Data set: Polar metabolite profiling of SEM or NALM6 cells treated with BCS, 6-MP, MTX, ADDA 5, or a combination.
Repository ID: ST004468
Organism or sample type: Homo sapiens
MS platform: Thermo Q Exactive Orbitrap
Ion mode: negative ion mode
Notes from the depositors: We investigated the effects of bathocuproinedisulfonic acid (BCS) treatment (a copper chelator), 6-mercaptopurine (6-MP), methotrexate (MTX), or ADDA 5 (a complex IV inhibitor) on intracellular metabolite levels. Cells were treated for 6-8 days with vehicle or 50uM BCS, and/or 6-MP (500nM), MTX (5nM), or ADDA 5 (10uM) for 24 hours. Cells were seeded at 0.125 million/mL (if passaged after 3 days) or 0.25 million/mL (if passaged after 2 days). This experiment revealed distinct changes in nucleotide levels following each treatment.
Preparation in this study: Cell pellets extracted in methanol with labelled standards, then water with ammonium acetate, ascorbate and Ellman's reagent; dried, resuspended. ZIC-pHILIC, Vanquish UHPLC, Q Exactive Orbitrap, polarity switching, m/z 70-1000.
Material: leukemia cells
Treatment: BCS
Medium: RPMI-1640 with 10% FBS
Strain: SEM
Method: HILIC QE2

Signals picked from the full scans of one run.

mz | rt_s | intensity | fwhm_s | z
258.008 | 126 | 8.4e5 | 12 | -
212.013 | 126 | 8.3e5 | 6 | -
165.042 | 126 | 7.6e5 | 13 | -
381.012 | 126 | 7.0e5 | 7 | -
316.040 | 126 | 6.8e5 | 4 | 1
210.042 | 126 | 6.5e5 | 32 | -
120.022 | 126 | 3.2e5 | 15 | -
221.083 | 126 | 2.5e5 | 3 | -
425.004 | 126 | 2.4e5 | 6 | -
141.022 | 126 | 1.9e5 | 7 | -
144.112 | 126 | 1.9e5 | 15 | -
376.062 | 126 | 1.8e5 | 15 | -
332.072 | 126 | 1.7e5 | 15 | -
270.208 | 126 | 1.7e5 | 9 | -
167.040 | 126 | 1.7e5 | 15 | -
90.010 | 128 | 4.3e5 | 7 | -
125.037 | 128 | 3.5e5 | 15 | -
116.027 | 128 | 3.3e5 | 16 | -
258.985 | 128 | 2.3e5 | 3 | -
162.032 | 128 | 1.7e5 | 9 | -
92.025 | 129 | 6.3e5 | 24 | -
107.045 | 129 | 2.7e5 | 15 | -
152.048 | 129 | 2.5e5 | 15 | -
93.009 | 129 | 1.7e5 | 10 | -
143.109 | 131 | 2.0e6 | 16 | -
394.966 | 131 | 1.4e6 | 19 | 1
257.982 | 131 | 1.3e6 | 9 | -
148.053 | 131 | 9.0e5 | 13 | -
107.037 | 131 | 8.9e5 | 10 | -
120.058 | 131 | 8.3e5 | 27 | -
134.037 | 131 | 8.2e5 | 15 | -
131.038 | 131 | 6.5e5 | 12 | -
133.053 | 131 | 6.0e5 | 13 | -
163.064 | 131 | 6.0e5 | 19 | -
82.041 | 131 | 5.4e5 | 22 | -
175.064 | 131 | 3.7e5 | 16 | -
164.048 | 131 | 3.3e5 | 13 | -
150.032 | 131 | 2.6e5 | 13 | -
161.048 | 131 | 2.5e5 | 18 | -
146.037 | 131 | 2.4e5 | 19 | -
176.048 | 131 | 2.4e5 | 9 | -
135.022 | 131 | 2.4e5 | 12 | -
138.032 | 131 | 2.4e5 | 10 | -
108.021 | 131 | 2.2e5 | 12 | -
138.069 | 131 | 2.2e5 | 16 | -
173.084 | 131 | 2.1e5 | 15 | -
205.074 | 131 | 2.0e5 | 13 | -
178.063 | 131 | 1.9e5 | 13 | -
201.079 | 131 | 1.9e5 | 15 | -
211.098 | 131 | 1.9e5 | 10 | -
191.059 | 131 | 1.9e5 | 10 | -
179.059 | 131 | 1.9e5 | 13 | -
202.074 | 131 | 1.8e5 | 16 | -
229.959 | 131 | 1.8e5 | 10 | -
448.307 | 131 | 1.8e5 | 10 | 1
141.032 | 131 | 1.7e5 | 6 | -
126.032 | 131 | 1.7e5 | 12 | -
190.063 | 131 | 1.6e5 | 6 | -
284.050 | 132 | 5.6e5 | 9 | 1
334.032 | 132 | 1.7e5 | 7 | -
272.063 | 132 | 1.9e6 | 9 | 1
132.058 | 132 | 1.2e6 | 19 | -
254.052 | 132 | 8.5e5 | 7 | 1
151.011 | 132 | 7.2e5 | 16 | -
130.042 | 132 | 6.3e5 | 27 | -
378.023 | 132 | 5.3e5 | 10 | -
171.069 | 132 | 4.8e5 | 18 | -
123.016 | 132 | 4.6e5 | 15 | -
157.053 | 132 | 4.2e5 | 16 | -
162.069 | 132 | 3.7e5 | 15 | -
159.069 | 132 | 3.5e5 | 16 | -
147.069 | 132 | 3.5e5 | 16 | -
165.032 | 132 | 2.7e5 | 10 | -
152.019 | 132 | 2.5e5 | 10 | -
166.063 | 132 | 2.5e5 | 13 | -
189.079 | 132 | 2.5e5 | 15 | -
213.079 | 132 | 2.3e5 | 19 | -
144.058 | 132 | 2.2e5 | 18 | -
146.074 | 132 | 2.2e5 | 21 | -
186.080 | 132 | 1.9e5 | 24 | -
168.967 | 132 | 1.6e5 | 9 | -
168.985 | 134 | 2.3e5 | 44 | -
185.119 | 134 | 1.9e5 | 18 | -
129.094 | 135 | 2.2e6 | 9 | 1
820.575 | 135 | 1.1e6 | 15 | 1
457.054 | 135 | 1.0e6 | 8 | 1
197.997 | 135 | 7.6e5 | 9 | -
846.592 | 135 | 5.9e5 | 15 | 1
770.058 | 135 | 5.1e5 | 7 | 1
154.007 | 135 | 4.3e5 | 7 | -
750.550 | 135 | 4.3e5 | 13 | 1
763.565 | 135 | 4.3e5 | 12 | 1
870.591 | 135 | 4.1e5 | 15 | 1
767.548 | 135 | 3.7e5 | 15 | 1
722.516 | 135 | 3.7e5 | 12 | 1
848.008 | 135 | 3.7e5 | 10 | -
848.606 | 135 | 3.5e5 | 13 | -
295.898 | 135 | 3.3e5 | 9 | -
413.064 | 135 | 3.2e5 | 9 | 1
359.172 | 135 | 3.2e5 | 6 | 1
393.981 | 135 | 3.1e5 | 8 | 1
793.547 | 135 | 2.6e5 | 12 | 1
255.984 | 135 | 2.5e5 | 7 | -
764.528 | 135 | 2.4e5 | 12 | -
182.039 | 135 | 2.2e5 | 10 | -
742.542 | 135 | 2.2e5 | 15 | 1
199.995 | 135 | 2.2e5 | 7 | -
366.064 | 135 | 2.0e5 | 9 | -
76.970 | 135 | 2.0e5 | 24 | -
789.553 | 135 | 1.9e5 | 7 | -
277.083 | 135 | 1.9e5 | 12 | -
135.947 | 135 | 1.8e5 | 121 | -
235.122 | 135 | 1.8e5 | 12 | -
860.615 | 135 | 1.7e5 | 12 | -
240.079 | 135 | 1.7e5 | 7 | -
136.024 | 135 | 1.6e5 | 10 | -
231.975 | 136 | 2.7e5 | 7 | -
94.981 | 137 | 1.7e6 | 24 | -
228.161 | 137 | 1.1e6 | 7 | 1
165.021 | 137 | 1.7e5 | 24 | -
171.104 | 138 | 6.1e5 | 16 | -
646.988 | 140 | 5.4e5 | 6 | 1
91.022 | 140 | 2.7e5 | 24 | -
547.078 | 141 | 1.9e5 | 3 | -
193.009 | 141 | 1.9e6 | 9 | -
222.982 | 141 | 1.2e6 | 3 | 1
150.003 | 141 | 9.3e5 | 18 | -
164.990 | 141 | 9.3e5 | 9 | -
458.068 | 141 | 4.5e5 | 6 | 1
503.982 | 141 | 4.5e5 | 3 | -
255.060 | 141 | 3.6e5 | 6 | 1
276.012 | 141 | 3.5e5 | 6 | 2
446.972 | 141 | 2.6e5 | 4 | -
161.991 | 141 | 2.6e5 | 9 | -
136.995 | 141 | 2.4e5 | 7 | -
443.038 | 141 | 1.9e5 | 7 | -
277.010 | 141 | 1.9e5 | 7 | 2
428.057 | 141 | 1.9e5 | 6 | 1
414.078 | 141 | 1.9e5 | 6 | -
157.088 | 143 | 3.5e5 | 9 | -
141.984 | 144 | 2.6e6 | 6 | -
334.051 | 144 | 2.4e6 | 4 | 1
137.037 | 144 | 2.1e6 | 6 | -
125.989 | 144 | 2.1e6 | 6 | -
560.993 | 144 | 2.0e6 | 4 | 1
117.047 | 144 | 1.8e6 | 6 | -
199.977 | 144 | 1.6e6 | 7 | -
279.992 | 144 | 1.6e6 | 3 | 1
661.057 | 144 | 1.5e6 | 4 | 1
153.024 | 144 | 1.5e6 | 6 | -
122.026 | 144 | 1.4e6 | 6 | -
123.058 | 144 | 1.4e6 | 6 | -
128.994 | 144 | 1.4e6 | 6 | -
95.025 | 144 | 1.4e6 | 6 | -
91.030 | 144 | 1.3e6 | 22 | -
107.037 | 144 | 1.3e6 | 4 | -
274.003 | 144 | 1.3e6 | 3 | 1
105.047 | 144 | 1.3e6 | 6 | -
148.053 | 144 | 1.2e6 | 6 | -
122.037 | 144 | 1.2e6 | 6 | -
167.047 | 144 | 1.2e6 | 4 | -
98.025 | 144 | 9.7e5 | 6 | -
119.026 | 144 | 9.6e5 | 6 | -
134.050 | 144 | 9.2e5 | 6 | -
124.053 | 144 | 9.1e5 | 6 | -
125.037 | 144 | 8.7e5 | 6 | -
245.972 | 144 | 8.4e5 | 3 | -
143.981 | 144 | 8.3e5 | 6 | -
111.021 | 144 | 8.1e5 | 6 | -
145.053 | 144 | 8.1e5 | 6 | -
107.026 | 144 | 8.0e5 | 6 | -
139.052 | 144 | 7.9e5 | 6 | -
112.042 | 144 | 7.8e5 | 6 | -
527.034 | 144 | 7.7e5 | 4 | -
129.057 | 144 | 7.6e5 | 7 | -
336.977 | 144 | 7.6e5 | 4 | -
82.030 | 144 | 7.3e5 | 6 | -
547.964 | 144 | 7.1e5 | 4 | -
81.046 | 144 | 7.1e5 | 24 | -
118.043 | 144 | 7.0e5 | 6 | -
108.066 | 144 | 7.0e5 | 4 | -
260.050 | 144 | 6.9e5 | 4 | 1
497.093 | 144 | 6.8e5 | 4 | 1
258.008 | 144 | 6.7e5 | 3 | -
85.004 | 144 | 6.6e5 | 24 | -
123.021 | 144 | 6.3e5 | 6 | -
94.030 | 144 | 6.3e5 | 6 | -
201.974 | 144 | 6.2e5 | 6 | -
110.037 | 144 | 6.2e5 | 6 | -
253.047 | 144 | 6.1e5 | 4 | -
96.009 | 144 | 6.0e5 | 6 | -
149.999 | 144 | 5.9e5 | 9 | -
86.025 | 144 | 5.8e5 | 6 | -
150.068 | 144 | 5.7e5 | 6 | -
127.986 | 144 | 5.6e5 | 6 | -
163.053 | 144 | 5.5e5 | 10 | -
160.053 | 144 | 5.4e5 | 6 | -
111.058 | 144 | 5.3e5 | 6 | -
490.881 | 144 | 5.1e5 | 4 | -
396.034 | 144 | 4.9e5 | 6 | 1
99.020 | 144 | 4.9e5 | 25 | -
113.037 | 144 | 4.8e5 | 6 | -
108.046 | 144 | 4.7e5 | 4 | -
526.165 | 144 | 4.6e5 | 4 | 1
421.018 | 144 | 4.4e5 | 4 | -
561.149 | 144 | 4.2e5 | 4 | -
97.041 | 144 | 4.1e5 | 6 | -
438.991 | 144 | 4.1e5 | 4 | -
278.013 | 144 | 4.1e5 | 3 | -
108.021 | 144 | 4.0e5 | 6 | -
88.004 | 144 | 3.9e5 | 9 | -
140.037 | 144 | 3.9e5 | 6 | -
164.048 | 144 | 3.8e5 | 6 | -
122.009 | 144 | 3.8e5 | 9 | -
120.005 | 144 | 3.6e5 | 6 | -
147.031 | 144 | 3.6e5 | 25 | -
461.041 | 144 | 3.5e5 | 4 | -
584.111 | 144 | 3.4e5 | 4 | 1
87.009 | 144 | 3.3e5 | 24 | -
138.987 | 144 | 3.1e5 | 6 | -
174.068 | 144 | 3.0e5 | 6 | -
222.000 | 144 | 2.9e5 | 4 | -
110.993 | 144 | 2.8e5 | 18 | -
229.024 | 144 | 2.3e5 | 4 | -
238.049 | 144 | 2.3e5 | 4 | -
627.052 | 144 | 2.2e5 | 4 | -
285.995 | 144 | 2.1e5 | 4 | -
290.061 | 144 | 1.9e5 | 6 | -
561.971 | 144 | 1.9e5 | 10 | -
96.057 | 144 | 1.8e5 | 4 | -
471.992 | 144 | 1.8e5 | 4 | -
267.062 | 144 | 1.8e5 | 4 | -
267.099 | 144 | 1.7e5 | 4 | -
534.046 | 144 | 1.7e5 | 4 | -
101.025 | 144 | 1.7e5 | 24 | -
330.002 | 144 | 1.7e5 | 4 | -
88.988 | 144 | 1.7e5 | 4 | -
311.169 | 144 | 1.6e5 | 4 | -
413.954 | 144 | 1.6e5 | 9 | -
93.035 | 145 | 1.9e5 | 31 | -
87.045 | 145 | 1.9e5 | 19 | -
73.017 | 148 | 4.6e5 | 4 | -
519.070 | 148 | 2.5e5 | 3 | -
868.576 | 148 | 1.9e5 | 10 | -
306.986 | 151 | 1.3e6 | 7 | -
333.014 | 151 | 1.1e6 | 3 | -
172.992 | 151 | 5.5e5 | 9 | -
242.013 | 151 | 4.8e5 | 3 | -
591.159 | 151 | 3.1e5 | 3 | 1
293.176 | 151 | 3.0e5 | 12 | -
337.991 | 151 | 2.4e5 | 12 | -
203.003 | 151 | 2.4e5 | 7 | -
268.073 | 151 | 2.3e5 | 3 | -
119.063 | 151 | 1.8e5 | 15 | -
147.058 | 153 | 1.0e6 | 13 | 1
107.037 | 154 | 6.5e5 | 7 | -
135.099 | 154 | 4.2e5 | 9 | -
177.032 | 154 | 2.2e5 | 19 | -
183.996 | 154 | 2.0e5 | 15 | -
766.545 | 156 | 4.3e5 | 19 | 1
821.578 | 156 | 3.7e5 | 19 | 1
272.050 | 156 | 3.7e5 | 4 | -
846.592 | 156 | 3.6e5 | 18 | 1
257.982 | 156 | 3.1e5 | 12 | -
76.988 | 156 | 2.7e5 | 13 | -
290.991 | 156 | 2.7e5 | 12 | -
750.549 | 156 | 2.6e5 | 19 | 1
848.607 | 156 | 2.3e5 | 28 | 1
792.543 | 156 | 2.1e5 | 18 | 1
763.565 | 156 | 2.0e5 | 15 | 1
870.592 | 156 | 2.0e5 | 19 | -
744.557 | 156 | 1.7e5 | 9 | 1
818.559 | 156 | 1.6e5 | 9 | -
135.063 | 160 | 4.6e5 | 9 | -
210.024 | 160 | 1.9e5 | 21 | -
222.982 | 162 | 2.6e6 | 11 | -
461.041 | 162 | 5.6e5 | 12 | 1
91.022 | 162 | 5.5e5 | 9 | -
135.062 | 162 | 3.8e5 | 7 | -
220.019 | 162 | 3.2e5 | 10 | -
199.977 | 162 | 2.9e5 | 7 | -
101.061 | 162 | 2.8e5 | 31 | -
125.989 | 162 | 2.5e5 | 6 | -
118.006 | 162 | 2.3e5 | 6 | -
135.017 | 162 | 2.1e5 | 6 | -
192.068 | 162 | 2.0e5 | 25 | -
93.046 | 162 | 1.8e5 | 12 | -
135.065 | 162 | 1.7e5 | 7 | -
171.140 | 163 | 2.1e5 | 72 | -
548.062 | 163 | 1.8e5 | 16 | -
138.021 | 171 | 2.5e6 | 39 | -
222.983 | 171 | 2.5e6 | 4 | -
413.942 | 171 | 9.2e5 | 4 | 1
126.013 | 171 | 8.1e5 | 19 | -
247.073 | 171 | 5.6e5 | 15 | -
261.937 | 171 | 5.0e5 | 17 | 1
170.010 | 171 | 4.9e5 | 16 | -
365.065 | 171 | 4.9e5 | 16 | 1
310.003 | 171 | 4.1e5 | 14 | 1
219.078 | 171 | 3.8e5 | 25 | -
272.050 | 171 | 3.6e5 | 15 | -
522.083 | 171 | 2.8e5 | 6 | -
128.010 | 171 | 2.4e5 | 16 | -
552.093 | 171 | 2.3e5 | 12 | -
503.982 | 171 | 2.0e5 | 3 | -
410.961 | 171 | 2.0e5 | 4 | -
266.013 | 171 | 1.9e5 | 4 | -
744.558 | 171 | 1.7e5 | 9 | -
260.029 | 175 | 4.8e5 | 20 | 2
519.069 | 175 | 3.5e5 | 18 | 1
265.029 | 175 | 3.0e5 | 19 | -
83.025 | 177 | 2.5e6 | 10 | -
107.037 | 177 | 1.8e6 | 6 | -
148.053 | 177 | 1.5e6 | 6 | -
134.038 | 177 | 1.4e6 | 6 | -
91.030 | 177 | 1.4e6 | 10 | -
122.037 | 177 | 1.4e6 | 6 | -
132.058 | 177 | 1.4e6 | 10 | -
136.053 | 177 | 1.3e6 | 6 | -
121.053 | 177 | 1.2e6 | 6 | -
98.025 | 177 | 1.2e6 | 7 | -
124.053 | 177 | 1.1e6 | 6 | -
111.022 | 177 | 1.1e6 | 6 | -
95.025 | 177 | 1.0e6 | 7 | -
125.037 | 177 | 1.0e6 | 6 | -
163.064 | 177 | 9.6e5 | 7 | -
120.058 | 177 | 8.7e5 | 12 | -
133.053 | 177 | 7.8e5 | 7 | -
82.041 | 177 | 7.7e5 | 6 | -
145.053 | 177 | 7.6e5 | 18 | -
110.037 | 177 | 7.3e5 | 9 | -
87.009 | 177 | 7.2e5 | 15 | -
99.020 | 177 | 6.9e5 | 7 | -
96.009 | 177 | 6.8e5 | 6 | -
152.048 | 177 | 6.8e5 | 6 | -
85.004 | 177 | 6.7e5 | 71 | -
150.069 | 177 | 6.7e5 | 6 | -
113.037 | 177 | 6.5e5 | 6 | -
81.046 | 177 | 6.3e5 | 65 | -
97.041 | 177 | 6.3e5 | 6 | -
119.027 | 177 | 6.2e5 | 6 | -
118.043 | 177 | 6.1e5 | 10 | -
107.026 | 177 | 6.0e5 | 6 | -
96.960 | 177 | 5.8e5 | 9 | -
175.064 | 177 | 5.8e5 | 6 | -
108.021 | 177 | 5.8e5 | 6 | -
157.053 | 177 | 5.4e5 | 9 | -
131.038 | 177 | 5.4e5 | 12 | -
138.032 | 177 | 5.4e5 | 6 | -
123.022 | 177 | 5.4e5 | 6 | -
164.048 | 177 | 5.3e5 | 6 | -
86.025 | 177 | 5.0e5 | 56 | -
171.069 | 177 | 5.0e5 | 19 | -
147.069 | 177 | 5.0e5 | 7 | -
166.063 | 177 | 5.0e5 | 6 | -
139.053 | 177 | 5.0e5 | 7 | -
150.032 | 177 | 4.9e5 | 6 | -
114.021 | 177 | 4.9e5 | 6 | -
110.026 | 177 | 4.9e5 | 56 | -
162.069 | 177 | 4.8e5 | 9 | -
149.048 | 177 | 4.6e5 | 6 | -
138.069 | 177 | 4.6e5 | 6 | -
257.982 | 177 | 4.4e5 | 4 | 1
88.004 | 177 | 4.4e5 | 9 | -
179.059 | 177 | 4.4e5 | 6 | -
140.048 | 177 | 4.3e5 | 6 | -
160.053 | 177 | 4.2e5 | 6 | -
159.069 | 177 | 4.1e5 | 10 | -
161.048 | 177 | 4.0e5 | 6 | -
82.030 | 177 | 4.0e5 | 59 | -
126.021 | 177 | 3.9e5 | 6 | -
153.032 | 177 | 3.9e5 | 7 | -
126.032 | 177 | 3.9e5 | 6 | -
189.079 | 177 | 3.9e5 | 7 | -
127.053 | 177 | 3.7e5 | 6 | -
181.063 | 177 | 3.7e5 | 10 | -
274.003 | 177 | 3.6e5 | 6 | -
209.003 | 177 | 3.5e5 | 6 | -
187.064 | 177 | 3.5e5 | 6 | -
178.063 | 177 | 3.3e5 | 6 | -
141.032 | 177 | 3.3e5 | 6 | -
120.022 | 177 | 3.3e5 | 21 | -
191.059 | 177 | 3.2e5 | 6 | -
144.032 | 177 | 3.2e5 | 18 | -
146.037 | 177 | 3.2e5 | 6 | -
176.048 | 177 | 3.2e5 | 6 | -
94.030 | 177 | 3.2e5 | 12 | -
193.074 | 177 | 3.0e5 | 6 | -
177.079 | 177 | 3.0e5 | 10 | -
155.048 | 177 | 3.0e5 | 6 | -
100.004 | 177 | 3.0e5 | 6 | -
135.022 | 177 | 3.0e5 | 6 | -
112.006 | 177 | 2.9e5 | 6 | -
108.058 | 177 | 2.9e5 | 6 | -
78.986 | 177 | 2.9e5 | 4 | -
72.993 | 177 | 2.8e5 | 6 | -
202.074 | 177 | 2.8e5 | 6 | -
151.064 | 177 | 2.8e5 | 6 | -
84.009 | 177 | 2.7e5 | 24 | -
173.048 | 177 | 2.6e5 | 9 | -
